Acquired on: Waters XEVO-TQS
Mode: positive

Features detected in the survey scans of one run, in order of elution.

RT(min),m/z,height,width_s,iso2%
13.43,834.418,1.3e7,11,-
13.47,542.670,1.4e7,5,-
13.47,457.663,1.4e7,16,-
13.47,488.069,1.4e7,11,-
13.49,180.791,1.5e7,33,-
13.49,570.771,1.4e7,14,-
13.54,325.985,1.3e7,13,-
13.54,349.095,1.3e7,16,-
13.58,687.203,1.4e7,20,-
13.58,536.781,1.2e7,10,-
13.60,488.005,1.4e7,17,-
13.62,402.548,1.4e7,10,-
13.62,488.197,1.3e7,14,-
13.69,834.418,1.4e7,16,-
13.71,180.727,1.5e7,12,-
13.71,401.907,1.3e7,14,-
13.73,349.223,1.3e7,8,-
13.74,401.971,1.5e7,26,-
13.76,240.586,1.4e7,9,-
13.76,488.389,1.3e7,9,-
13.82,267.922,1.3e7,21,-
13.87,498.375,1.3e7,12,-
13.89,542.670,1.5e7,13,-
13.89,180.791,1.5e7,10,-
13.91,536.397,1.4e7,12,-
13.93,325.985,1.4e7,14,-
13.94,541.902,1.5e7,28,-
13.96,402.548,1.3e7,8,-
13.98,488.389,1.3e7,12,-
14.02,180.727,1.4e7,16,-
14.02,612.505,1.4e7,11,-
14.03,268.498,1.3e7,15,-
14.05,687.203,1.4e7,19,-
14.05,488.453,1.2e7,8,-
14.07,401.907,1.5e7,25,-
14.09,761.003,1.5e7,21,-
14.11,180.791,1.5e7,31,-
14.16,181.239,1.3e7,13,-
14.18,834.418,1.3e7,16,-
14.18,488.197,1.2e7,16,-
14.20,349.223,1.4e7,33,-
14.20,349.031,1.4e7,15,-
14.23,349.095,1.5e7,26,-
14.23,326.626,1.3e7,10,-
14.25,488.005,1.4e7,4,-
14.25,761.131,1.4e7,14,-
14.27,267.922,1.4e7,34,-
14.29,488.069,1.4e7,9,-
14.31,349.159,1.3e7,20,-
14.33,388.720,1.3e7,22,-
14.36,536.397,1.3e7,17,-
14.44,305.692,1.5e7,8,-
14.44,325.985,1.3e7,11,-
14.44,488.261,1.2e7,11,-
14.45,181.047,1.4e7,26,-
14.45,488.005,1.4e7,19,-
14.45,687.203,1.3e7,13,-
14.45,488.453,1.3e7,15,-
14.49,180.919,1.5e7,21,-
14.51,349.159,1.4e7,19,-
14.51,542.670,1.4e7,27,-
14.53,488.325,1.4e7,5,-
14.54,488.197,1.5e7,7,-
14.54,570.771,1.3e7,7,-
14.58,139.497,1.3e7,14,-
14.60,457.663,1.5e7,9,-
14.60,402.548,1.5e7,10,-
14.62,349.287,1.4e7,11,-
14.62,488.069,1.3e7,11,-
14.62,687.267,1.3e7,9,-
14.65,305.692,1.3e7,12,-
14.65,180.855,1.2e7,5,-
14.67,761.131,1.4e7,16,-
14.73,488.261,1.4e7,12,-
14.73,488.517,1.3e7,17,-
14.74,571.475,1.3e7,8,-
14.74,687.267,1.3e7,5,-
14.76,267.858,1.3e7,9,-
14.85,325.985,1.5e7,13,-
14.85,834.354,1.4e7,26,-
14.87,569.939,1.3e7,9,-
